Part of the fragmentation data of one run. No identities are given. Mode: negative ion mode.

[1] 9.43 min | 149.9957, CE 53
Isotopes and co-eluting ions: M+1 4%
{"ions": [[87.9818, 41], [102.8518, 41], [113.0389, 44], [114.0286, 48], [125.9996, 41], [149.9960, 100]]}

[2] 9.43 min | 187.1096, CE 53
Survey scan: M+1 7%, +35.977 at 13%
{"ions": [[73.0410, 39], [81.8738, 6], [130.0888, 89], [143.1203, 45], [187.1102, 100]]}

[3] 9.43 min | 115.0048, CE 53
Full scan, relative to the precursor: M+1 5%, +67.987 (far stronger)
{"ions": [[51.9090, 29], [54.3238, 35], [56.3578, 34], [70.1143, 41], [71.0141, 100], [90.4592, 43], [91.9930, 51], [99.5469, 41]]}

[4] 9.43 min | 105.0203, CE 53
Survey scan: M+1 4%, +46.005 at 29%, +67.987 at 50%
{"ions": [[59.0138, 35], [72.9934, 35], [75.0090, 29], [94.9684, 8], [105.0206, 100]]}

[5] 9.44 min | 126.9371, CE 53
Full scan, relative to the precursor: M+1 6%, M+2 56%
{"ions": [[55.0653, 10], [82.9465, 100], [91.9912, 13]]}

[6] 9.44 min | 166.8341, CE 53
{"ions": [[67.9594, 16], [68.9959, 47], [74.9374, 18], [81.9535, 21], [91.9931, 33], [117.0661, 19], [166.8344, 100]]}

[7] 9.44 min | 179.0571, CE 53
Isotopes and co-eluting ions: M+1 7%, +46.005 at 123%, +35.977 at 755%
{"ions": [[59.0138, 100], [91.9926, 69], [114.9807, 40], [123.0333, 44], [138.1148, 47]]}

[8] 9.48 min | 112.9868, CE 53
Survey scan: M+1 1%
{"ions": [[68.9959, 100]]}

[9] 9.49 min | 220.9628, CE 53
{"ions": [[68.9957, 95], [73.0410, 100], [91.9907, 19], [112.9871, 16], [147.0467, 14], [164.0730, 17]]}

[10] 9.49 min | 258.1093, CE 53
{"ions": [[74.0250, 7], [91.9902, 9], [97.0420, 14], [99.0574, 10], [183.9142, 12], [184.8779, 82], [186.8747, 49], [202.8883, 44], [204.8860, 18], [219.8462, 44], [221.8429, 100], [232.7406, 7], [235.1443, 7], [258.1085, 10]]}

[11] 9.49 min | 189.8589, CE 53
{"ions": [[61.9884, 100], [61.9910, 16], [91.9897, 26], [109.9493, 17], [143.8667, 59], [161.8766, 56]]}

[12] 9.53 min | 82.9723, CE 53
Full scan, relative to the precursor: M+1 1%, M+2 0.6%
{"ions": [[63.2930, 18], [66.9592, 100], [68.6988, 17], [76.8087, 16], [79.6678, 17]]}

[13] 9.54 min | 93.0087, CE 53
{"ions": [[59.5540, 50], [60.8700, 53], [65.0145, 100], [65.5534, 51], [87.6096, 51]]}

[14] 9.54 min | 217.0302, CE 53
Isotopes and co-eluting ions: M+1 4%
{"ions": [[61.4905, 36], [67.5894, 43], [75.3382, 45], [91.9888, 100], [91.9940, 61], [100.3150, 44], [179.9352, 42]]}

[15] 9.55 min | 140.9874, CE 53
{"ions": [[50.7842, 34], [52.7730, 43], [53.3449, 36], [59.3597, 36], [59.6090, 37], [63.3409, 46], [91.9910, 100], [92.3741, 46]]}

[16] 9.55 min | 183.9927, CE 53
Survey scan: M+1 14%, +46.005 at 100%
{"ions": [[58.0876, 11], [68.9959, 100], [69.9993, 52], [83.9638, 12], [91.9932, 21], [113.9905, 30], [144.1283, 15], [159.1506, 14], [162.9093, 13]]}

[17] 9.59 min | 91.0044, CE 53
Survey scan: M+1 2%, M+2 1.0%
{"ions": [[50.2546, 97], [52.7391, 88], [54.6168, 79], [71.0347, 94], [76.2024, 100]]}

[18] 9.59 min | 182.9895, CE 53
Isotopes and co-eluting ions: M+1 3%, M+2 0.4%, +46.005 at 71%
{"ions": [[68.9959, 100], [112.9871, 26]]}

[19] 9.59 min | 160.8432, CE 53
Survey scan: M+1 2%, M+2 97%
{"ions": [[62.3032, 1], [71.0142, 1], [91.9893, 1], [105.4590, 1], [160.8435, 100]]}

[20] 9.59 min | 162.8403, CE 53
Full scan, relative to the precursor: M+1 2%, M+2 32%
{"ions": [[82.7561, 1], [133.8232, 1], [137.8680, 1], [162.8405, 100]]}

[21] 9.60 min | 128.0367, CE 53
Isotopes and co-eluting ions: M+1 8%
{"ions": [[53.9483, 11], [69.0833, 12], [91.9940, 17], [128.0369, 100]]}

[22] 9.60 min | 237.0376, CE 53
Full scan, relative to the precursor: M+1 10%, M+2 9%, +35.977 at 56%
{"ions": [[51.7098, 61], [78.3470, 65], [79.2436, 67], [81.5370, 66], [90.3776, 69], [99.4818, 68], [116.0187, 100], [153.0329, 69]]}

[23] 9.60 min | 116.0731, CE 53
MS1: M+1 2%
{"ions": [[50.0255, 7], [74.0252, 11], [91.9915, 18], [116.0731, 100]]}

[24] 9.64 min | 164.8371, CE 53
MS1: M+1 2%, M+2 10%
{"ions": [[87.0729, 5], [91.9922, 20], [106.9113, 6], [164.8375, 100]]}

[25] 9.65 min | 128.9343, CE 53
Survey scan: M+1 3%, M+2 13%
{"ions": [[68.9067, 16], [80.0047, 22], [84.9437, 100], [91.9916, 27]]}

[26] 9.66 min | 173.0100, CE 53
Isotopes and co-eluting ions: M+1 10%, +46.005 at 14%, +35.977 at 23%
{"ions": [[53.9370, 11], [60.9704, 12], [71.0140, 14], [76.9705, 30], [91.9903, 19], [154.9488, 100]]}

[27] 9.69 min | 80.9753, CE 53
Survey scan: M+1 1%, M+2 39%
{"ions": [[53.3169, 97], [53.3237, 100], [53.9242, 100], [54.1644, 91], [61.6530, 94], [66.8459, 97]]}

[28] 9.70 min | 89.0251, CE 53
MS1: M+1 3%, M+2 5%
{"ions": [[51.5205, 1], [60.2914, 2], [62.4346, 2], [65.4645, 2], [71.0140, 3], [76.4330, 2], [89.0251, 100]]}

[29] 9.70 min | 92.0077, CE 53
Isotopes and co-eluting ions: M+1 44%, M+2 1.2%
{"ions": [[54.8075, 78], [76.5456, 87], [88.9556, 100], [89.2781, 90]]}

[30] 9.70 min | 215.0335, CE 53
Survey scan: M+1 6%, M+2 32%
{"ions": [[70.0757, 84], [91.9933, 96], [122.0420, 82], [196.2243, 100]]}

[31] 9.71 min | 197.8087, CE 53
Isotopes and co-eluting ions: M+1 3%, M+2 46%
{"ions": [[91.9904, 9], [160.8432, 34], [162.8403, 100], [197.8088, 29]]}

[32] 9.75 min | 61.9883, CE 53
{"ions": [[61.9883, 100]]}

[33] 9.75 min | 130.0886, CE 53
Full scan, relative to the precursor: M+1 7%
{"ions": [[56.2541, 7], [59.3705, 7], [64.0294, 9], [91.9908, 24], [105.2942, 9], [130.0887, 100]]}

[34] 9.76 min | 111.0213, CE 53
{"ions": [[54.9610, 12], [69.9773, 12], [91.9913, 31], [111.0212, 100]]}

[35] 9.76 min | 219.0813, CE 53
{"ions": [[68.9958, 100], [82.0135, 6], [91.9933, 13], [112.9877, 20], [141.1055, 8], [154.9490, 16], [216.0498, 6]]}

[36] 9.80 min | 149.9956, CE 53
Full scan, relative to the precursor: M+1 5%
{"ions": [[58.0300, 14], [63.9625, 100], [91.9931, 17], [106.9511, 12], [149.9958, 30]]}

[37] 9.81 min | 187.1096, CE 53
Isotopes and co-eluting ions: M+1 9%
{"ions": [[53.9633, 23], [70.9150, 18], [87.9230, 21], [88.0412, 45], [91.9875, 20], [91.9927, 47], [100.9694, 19], [139.8405, 21], [187.1094, 100]]}

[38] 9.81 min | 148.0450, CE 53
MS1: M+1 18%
{"ions": [[56.7902, 50], [63.4802, 59], [63.5340, 58], [66.3208, 54], [77.8812, 59], [78.6840, 59], [91.9927, 100], [95.9734, 76], [112.4208, 62], [128.2322, 60]]}

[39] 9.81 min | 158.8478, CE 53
{"ions": [[52.8887, 24], [71.2344, 22], [132.9553, 24], [158.8480, 100]]}

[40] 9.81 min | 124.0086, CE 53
{"ions": [[78.9064, 4], [79.9577, 42], [80.9656, 100], [91.9908, 8], [124.0087, 12]]}

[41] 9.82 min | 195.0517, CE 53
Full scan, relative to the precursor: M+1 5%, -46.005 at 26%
{"ions": [[59.0136, 84], [71.0141, 64], [91.9900, 100], [173.2032, 55]]}

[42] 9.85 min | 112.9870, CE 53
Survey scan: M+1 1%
{"ions": [[68.9959, 100]]}

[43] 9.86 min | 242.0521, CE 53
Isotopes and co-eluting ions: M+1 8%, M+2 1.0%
{"ions": [[61.9883, 100]]}

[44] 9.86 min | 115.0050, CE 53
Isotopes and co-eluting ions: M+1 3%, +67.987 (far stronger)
{"ions": [[53.9107, 32], [62.0839, 28], [62.9241, 38], [68.9958, 30], [71.0140, 100], [89.8696, 38], [91.9918, 81]]}

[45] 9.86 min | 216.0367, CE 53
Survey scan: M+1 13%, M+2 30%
{"ions": [[79.9579, 100], [91.9893, 70], [91.9942, 42], [103.1358, 41]]}

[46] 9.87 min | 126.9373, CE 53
{"ions": [[50.0604, 9], [82.9466, 100], [91.9889, 16], [91.9938, 21]]}

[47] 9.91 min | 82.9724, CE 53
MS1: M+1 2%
{"ions": [[56.4114, 15], [59.6862, 14], [66.9593, 100], [80.6015, 16]]}

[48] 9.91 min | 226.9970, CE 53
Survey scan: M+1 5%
{"ions": [[53.9240, 32], [71.0140, 88], [77.9863, 37], [83.0145, 39], [91.9902, 57], [112.9895, 100], [127.1673, 35], [181.0697, 51], [203.9982, 35]]}

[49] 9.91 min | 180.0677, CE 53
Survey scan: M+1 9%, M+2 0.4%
{"ions": [[59.0138, 41], [72.0094, 73], [91.9896, 60], [93.0352, 49], [120.0553, 100], [134.9078, 38], [164.0444, 83]]}

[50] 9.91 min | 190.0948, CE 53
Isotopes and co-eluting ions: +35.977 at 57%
{"ions": [[53.0014, 18], [75.0132, 37], [91.9920, 70], [119.0832, 23], [127.0784, 65], [128.9416, 20], [131.0726, 21], [172.0713, 43], [190.0950, 100]]}

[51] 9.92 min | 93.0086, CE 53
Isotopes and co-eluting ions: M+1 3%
{"ions": [[51.1532, 47], [65.7375, 45], [68.5683, 43], [76.6918, 51], [83.7053, 63], [93.0104, 100]]}

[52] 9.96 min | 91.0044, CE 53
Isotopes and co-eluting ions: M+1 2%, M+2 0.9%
{"ions": [[69.5431, 100], [77.5751, 83]]}

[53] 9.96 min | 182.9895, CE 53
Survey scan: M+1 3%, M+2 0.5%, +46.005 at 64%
{"ions": [[68.9959, 100], [112.9871, 27]]}

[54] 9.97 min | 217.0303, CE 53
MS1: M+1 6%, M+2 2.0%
{"ions": [[91.9907, 64], [116.0733, 90], [123.8879, 56], [129.1047, 73], [173.0947, 100]]}

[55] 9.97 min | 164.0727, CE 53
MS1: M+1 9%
{"ions": [[56.9990, 26], [60.0396, 28], [60.9236, 32], [61.9984, 31], [72.0093, 46], [91.9888, 100], [107.9837, 36], [125.1506, 31], [147.0468, 71]]}

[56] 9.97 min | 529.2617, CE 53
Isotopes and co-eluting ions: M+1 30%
{"ions": [[59.9902, 15], [74.0252, 31], [96.0100, 24], [101.0730, 26], [113.0375, 19], [138.8913, 13], [200.1411, 18], [248.3054, 16], [529.2613, 100]]}

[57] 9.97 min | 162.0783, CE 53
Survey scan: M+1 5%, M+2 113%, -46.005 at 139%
{"ions": [[51.3962, 36], [82.4625, 37], [83.9984, 38], [91.9889, 100], [103.3665, 43], [122.8312, 47], [128.5974, 40]]}

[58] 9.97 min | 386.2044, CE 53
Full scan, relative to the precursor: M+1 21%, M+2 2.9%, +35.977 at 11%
{"ions": [[61.9882, 22], [88.0410, 23], [91.9898, 26], [116.0732, 33], [129.1049, 42], [228.1704, 25], [346.7162, 24], [386.2054, 100]]}

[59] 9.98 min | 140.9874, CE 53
{"ions": [[52.5987, 37], [54.5651, 32], [61.6515, 40], [91.9884, 64], [91.9934, 100], [93.7471, 41]]}

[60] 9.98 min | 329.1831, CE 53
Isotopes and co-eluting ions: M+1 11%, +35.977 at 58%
{"ions": [[88.0412, 92], [91.9900, 100], [107.1060, 36], [217.0571, 42], [217.1146, 37], [262.8550, 38], [322.1187, 46], [329.1845, 88]]}

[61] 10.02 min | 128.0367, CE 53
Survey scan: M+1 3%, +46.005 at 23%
{"ions": [[57.7856, 6], [60.2997, 7], [63.6349, 6], [78.6994, 7], [91.9903, 8], [93.2710, 7], [114.6666, 7], [128.0366, 100]]}

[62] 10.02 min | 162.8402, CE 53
{"ions": [[51.5721, 12], [53.8147, 12], [62.2151, 14], [91.9895, 18], [93.3046, 15], [162.8403, 100]]}

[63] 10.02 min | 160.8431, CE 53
{"ions": [[55.0680, 12], [70.9240, 13], [75.9968, 14], [91.9897, 21], [160.8435, 100]]}

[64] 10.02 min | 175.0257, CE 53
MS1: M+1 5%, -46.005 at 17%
{"ions": [[50.5696, 12], [55.1693, 13], [61.7915, 14], [64.6050, 13], [78.1236, 13], [81.2069, 13], [87.0097, 100], [91.9895, 25], [115.0051, 31]]}

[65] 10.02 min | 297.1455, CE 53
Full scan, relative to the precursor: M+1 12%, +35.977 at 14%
{"ions": [[68.9959, 57], [79.0348, 34], [79.9577, 54], [91.9927, 51], [96.9607, 42], [119.0516, 54], [180.0680, 100]]}

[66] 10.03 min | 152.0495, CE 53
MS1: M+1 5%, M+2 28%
{"ions": [[75.0300, 57], [91.9922, 100], [115.9837, 53], [122.1480, 57]]}

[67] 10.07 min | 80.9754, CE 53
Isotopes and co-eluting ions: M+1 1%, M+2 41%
{"ions": [[52.0152, 78], [69.6765, 100], [76.1711, 84]]}

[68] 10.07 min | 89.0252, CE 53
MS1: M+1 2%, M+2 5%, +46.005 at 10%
{"ions": [[60.9933, 2], [87.0091, 2], [89.0251, 100]]}

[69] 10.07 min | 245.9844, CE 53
{"ions": [[61.9883, 100]]}

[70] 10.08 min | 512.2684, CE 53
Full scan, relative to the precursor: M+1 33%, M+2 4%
{"ions": [[91.9880, 97], [91.9929, 100], [218.7740, 78], [331.8465, 72], [346.6680, 88], [355.8660, 75], [475.9662, 88], [486.2604, 87]]}

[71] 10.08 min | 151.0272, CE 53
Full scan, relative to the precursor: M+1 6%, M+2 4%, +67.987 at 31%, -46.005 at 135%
{"ions": [[51.9918, 30], [58.9806, 30], [59.0717, 35], [77.0931, 31], [91.9890, 58], [91.9938, 42], [92.1045, 48], [108.0218, 64], [151.0275, 100]]}

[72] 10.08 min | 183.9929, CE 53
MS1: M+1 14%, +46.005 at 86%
{"ions": [[68.9958, 100], [69.9994, 53], [91.9923, 12], [94.0667, 12], [113.9905, 23]]}

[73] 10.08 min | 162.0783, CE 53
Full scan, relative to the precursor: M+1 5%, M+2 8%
{"ions": [[57.4606, 60], [64.5905, 60], [75.3553, 56], [81.7946, 63], [91.9903, 100], [100.4048, 70], [118.8478, 71], [124.3115, 63]]}

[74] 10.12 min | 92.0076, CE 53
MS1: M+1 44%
{"ions": [[73.9400, 100], [88.9574, 93]]}

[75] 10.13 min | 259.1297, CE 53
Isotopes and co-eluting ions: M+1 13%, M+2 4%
{"ions": [[61.0785, 27], [91.9899, 100], [91.9952, 36], [120.8574, 29], [139.1248, 30], [151.9716, 29], [237.9052, 26]]}

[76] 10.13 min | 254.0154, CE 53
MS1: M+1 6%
{"ions": [[61.9884, 100], [128.0530, 6], [130.1236, 7], [179.8866, 6], [243.7480, 7]]}

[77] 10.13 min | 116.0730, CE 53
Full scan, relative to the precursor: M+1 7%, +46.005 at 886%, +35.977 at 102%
{"ions": [[60.0874, 34], [84.9646, 35], [97.9293, 39], [116.0732, 100]]}

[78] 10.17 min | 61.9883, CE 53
{"ions": [[61.9884, 100]]}

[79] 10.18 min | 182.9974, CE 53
{"ions": [[68.9959, 100], [112.9872, 27]]}

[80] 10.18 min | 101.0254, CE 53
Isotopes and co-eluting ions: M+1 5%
{"ions": [[57.0347, 30], [91.9868, 34], [91.9921, 100], [101.0255, 52]]}

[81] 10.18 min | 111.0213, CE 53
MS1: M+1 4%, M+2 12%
{"ions": [[58.1270, 8], [59.2267, 8], [64.7664, 9], [65.7831, 11], [77.8827, 9], [85.2219, 10], [91.9919, 21], [111.0213, 100]]}

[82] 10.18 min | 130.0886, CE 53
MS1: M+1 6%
{"ions": [[54.5003, 8], [55.7700, 9], [59.2744, 9], [69.3230, 10], [83.5213, 9], [88.0414, 10], [91.9924, 20], [130.0886, 100]]}

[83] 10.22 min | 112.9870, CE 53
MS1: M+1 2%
{"ions": [[68.9959, 100]]}

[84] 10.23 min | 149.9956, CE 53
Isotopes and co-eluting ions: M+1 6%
{"ions": [[56.7233, 52], [73.1427, 49], [73.6391, 47], [88.7955, 48], [100.1858, 51], [149.9960, 100]]}

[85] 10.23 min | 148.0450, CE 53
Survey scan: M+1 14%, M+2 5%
{"ions": [[62.0352, 27], [70.9786, 33], [91.9903, 100], [112.1311, 27]]}

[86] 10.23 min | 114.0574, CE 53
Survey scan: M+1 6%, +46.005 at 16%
{"ions": [[50.7060, 12], [52.4926, 13], [54.0229, 14], [67.2193, 12], [68.9960, 18], [80.4797, 16], [85.6314, 14], [89.5952, 15], [97.5091, 14], [114.0573, 100]]}

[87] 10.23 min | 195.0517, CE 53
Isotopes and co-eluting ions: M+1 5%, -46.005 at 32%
{"ions": [[51.8279, 50], [59.0139, 100], [67.0976, 54], [69.6076, 55], [76.5240, 57], [86.7584, 60], [131.5747, 55], [147.7026, 61]]}

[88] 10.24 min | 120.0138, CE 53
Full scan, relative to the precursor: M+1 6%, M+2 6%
{"ions": [[60.0931, 60], [81.2284, 61], [91.9892, 100]]}

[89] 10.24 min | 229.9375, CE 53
{"ions": [[53.0137, 9], [58.0217, 9], [68.9958, 100], [69.9994, 33], [97.9324, 34], [112.9875, 17], [113.9904, 20], [139.1181, 11], [150.8598, 11]]}

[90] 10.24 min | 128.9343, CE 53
{"ions": [[51.4359, 34], [53.1675, 30], [54.1995, 34], [56.2803, 35], [62.2359, 39], [76.5807, 33], [84.8209, 39], [84.9438, 100], [89.7724, 36]]}

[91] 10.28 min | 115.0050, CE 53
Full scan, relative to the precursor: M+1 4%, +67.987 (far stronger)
{"ions": [[66.7605, 30], [71.0141, 100], [73.2033, 30], [78.7936, 34], [85.7307, 33]]}

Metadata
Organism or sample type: Mus musculus
Mass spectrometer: Thermo Q Exactive Orbitrap
Material: duodenum intestinal content
Time: 4 h after injection
Treatment: intracerebroventricular leptin
Dose: 3 µg per mouse
Run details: treatment group: Leptin; sample source: Intestinal content
Project: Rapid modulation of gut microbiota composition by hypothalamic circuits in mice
